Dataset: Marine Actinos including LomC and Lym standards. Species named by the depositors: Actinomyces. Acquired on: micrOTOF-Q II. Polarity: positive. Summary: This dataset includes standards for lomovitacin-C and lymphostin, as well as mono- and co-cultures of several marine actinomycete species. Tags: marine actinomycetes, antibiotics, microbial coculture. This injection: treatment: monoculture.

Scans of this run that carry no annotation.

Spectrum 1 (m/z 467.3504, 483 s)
214.2191:52 250.2575:12 262.2552:28 280.2641:100 281.2677:18 298.2765:73 299.2745:17 450.4344:11 465.3605:10 467.3523:64

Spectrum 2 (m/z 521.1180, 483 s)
207.0305:12 223.0671:19 225.0457:53 226.0476:13 281.0481:18 299.0645:100 300.0603:22 301.0607:14 344.9781:12 415.0419:9

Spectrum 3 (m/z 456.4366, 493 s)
200.2027:17 252.2691:15 270.2822:24 282.2796:100 283.2841:17 300.2898:78 301.2920:20 453.3515:39 454.3503:24 456.4341:25

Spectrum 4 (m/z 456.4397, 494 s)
252.2695:18 264.2696:19 270.2807:24 282.2797:96 283.2814:30 300.2893:100 301.2990:21 453.3563:56 454.3585:31 456.4388:37

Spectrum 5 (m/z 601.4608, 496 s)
177.0881:100 178.0918:6 207.0987:33 208.1014:7 253.1410:17 254.1466:6 283.1536:16 598.4559:5 599.4460:70 601.4587:16

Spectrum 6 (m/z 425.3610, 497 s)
95.0853:2 123.1173:2 149.1324:2 175.1117:2 201.1508:2 271.2045:2 393.3602:3 411.3623:8 423.3454:2 425.3608:100

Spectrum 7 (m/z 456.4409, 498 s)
200.2054:24 252.2703:17 264.2676:16 270.2760:32 282.2824:100 283.2816:27 300.2939:79 301.2994:26 453.3548:12 454.3634:14

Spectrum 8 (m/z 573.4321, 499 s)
95.0959:8 135.1160:8 177.0955:11 207.1012:12 255.2346:9 556.4431:10 569.4308:16 570.4506:27 571.1223:8 571.4508:100

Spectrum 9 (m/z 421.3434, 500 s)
98.9833:24 119.0838:16 121.0969:18 149.0230:37 159.1212:24 173.1320:31 175.1448:27 217.1599:100 218.1630:16 421.3488:28

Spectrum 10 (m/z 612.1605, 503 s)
223.0646:22 225.0443:54 226.0440:10 281.0522:23 285.0101:18 299.0631:100 300.0632:24 301.0606:12 355.0702:44 356.0702:14

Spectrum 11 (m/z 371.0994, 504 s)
368.4267:100 369.2976:13 369.4229:26

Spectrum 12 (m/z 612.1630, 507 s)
223.0645:24 225.0418:74 281.0483:34 285.0146:26 299.0623:100 300.0643:33 355.0753:52 356.0727:35 592.4387:21 610.4786:23

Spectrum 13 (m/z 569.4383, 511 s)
98.9860:3 115.0791:2 130.1573:3 136.1029:3 137.1127:5 163.0702:2 345.2177:3 566.4387:3 567.4507:2 569.4384:100

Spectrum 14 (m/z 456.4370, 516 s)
116.0614:11 233.0926:13 252.2551:11 264.2696:17 270.2881:16 282.2769:100 283.2831:10 300.2848:79 453.3922:11 454.3722:11

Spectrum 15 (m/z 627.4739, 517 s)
154.0638:1 163.0783:1 177.0872:1 211.0406:1 350.2798:1 400.3403:1 483.3570:1 624.4882:1 625.4972:5 627.4741:100

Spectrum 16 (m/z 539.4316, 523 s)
227.1231:1 255.2331:1 280.2683:1 283.2852:1 284.2942:2 285.2950:2 356.0867:1 536.5754:12 537.5794:7 539.4318:100

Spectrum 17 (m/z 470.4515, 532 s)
214.2151:31 252.2716:18 254.2792:13 264.2659:20 270.2851:21 282.2769:100 283.2920:15 300.2877:84 301.2848:35 452.4318:11

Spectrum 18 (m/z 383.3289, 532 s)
107.0760:3 123.1288:3 133.1071:5 157.1016:2 191.1889:3 197.1207:3 201.1148:2 341.3128:3 380.3861:4 383.3263:100

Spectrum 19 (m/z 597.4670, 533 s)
163.0728:2 271.2190:2 278.2334:2 285.0172:2 299.0546:3 327.1220:2 355.0611:1 594.4858:3 595.4708:4 597.4657:100

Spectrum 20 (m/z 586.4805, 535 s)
124.0898:14 185.0574:7 255.2297:9 342.1469:7 387.2921:28 582.4739:7 583.5137:9 584.5193:12 584.5718:8 586.4850:100

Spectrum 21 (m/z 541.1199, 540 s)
167.0538:4 281.0474:4 283.0497:5 299.0642:7 300.0653:5 301.0603:12 302.0595:4 416.0484:4 538.4647:6 541.1154:100

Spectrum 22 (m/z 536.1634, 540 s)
167.0546:16 281.0547:27 283.0440:10 299.0617:100 300.0638:20 301.0635:19 344.9757:16 359.0313:13 415.0362:17 417.0303:9

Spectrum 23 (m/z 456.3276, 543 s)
95.0836:19 109.0987:33 110.1024:10 116.0539:100 123.1209:29 137.1338:11 148.0271:11 166.0363:21 291.2991:14 300.2854:25

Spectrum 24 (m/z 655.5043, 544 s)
316.3120:4 460.9402:5 461.9613:4 496.3238:4 641.4257:4 651.9317:9 652.5058:6 652.9303:4 653.5051:18 655.5076:100

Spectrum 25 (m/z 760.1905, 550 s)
223.0619:20 225.0414:57 266.9969:17 281.0489:26 285.0087:52 299.0591:100 300.0585:25 355.0653:93 356.0669:29 359.0251:39

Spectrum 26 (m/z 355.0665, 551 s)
266.9906:23 268.9978:21 285.0054:100 286.0013:29 303.0243:23 304.0132:22 352.3576:18 353.1492:19 353.2852:15

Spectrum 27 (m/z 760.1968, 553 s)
223.0640:24 225.0433:56 281.0520:25 285.0110:51 299.0625:100 300.0643:30 301.0627:17 355.0691:77 356.0687:25 359.0257:22

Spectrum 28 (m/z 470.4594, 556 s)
214.2197:16 252.2734:9 264.2658:15 270.2844:21 282.2847:100 283.2865:24 300.2934:61 301.2946:19 452.4456:7 470.4604:23

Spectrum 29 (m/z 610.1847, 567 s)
167.0560:29 239.0961:39 267.0011:21 285.0121:73 299.0630:66 300.0640:18 355.0719:100 356.0724:38 357.0680:18 418.9956:24

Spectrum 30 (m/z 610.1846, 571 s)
167.0558:21 239.0962:31 267.0006:21 281.0533:17 285.0114:66 299.0628:59 355.0720:100 356.0721:35 357.0690:18 418.9954:20

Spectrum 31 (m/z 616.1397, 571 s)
285.0127:7 286.0126:8 287.0088:13 288.0107:6 299.0630:7 300.0617:9 301.0594:10 357.0689:15 358.0680:11 616.1386:100

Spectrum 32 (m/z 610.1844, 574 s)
167.0564:23 239.0956:34 267.0005:20 285.0110:61 299.0627:58 355.0708:100 356.0706:34 357.0677:19 400.9843:17 418.9944:20

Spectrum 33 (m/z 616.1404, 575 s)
167.0582:38 285.0125:56 287.0086:69 299.0644:54 300.0633:37 301.0586:73 356.0702:43 357.0677:93 358.0681:63 616.1402:100

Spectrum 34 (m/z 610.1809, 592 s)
167.0557:28 239.0971:39 285.0119:78 286.0123:18 299.0630:86 344.9771:18 355.0722:100 356.0706:38 357.0687:23 418.9953:29

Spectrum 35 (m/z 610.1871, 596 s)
167.0558:32 239.0982:37 266.9998:24 281.0526:25 285.0107:81 286.0086:24 299.0626:87 355.0721:100 356.0728:34 418.9933:27

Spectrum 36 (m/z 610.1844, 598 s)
167.0553:22 239.0957:26 267.0009:15 285.0101:60 286.0090:20 299.0628:61 355.0706:100 356.0718:31 357.0683:16 418.9945:20
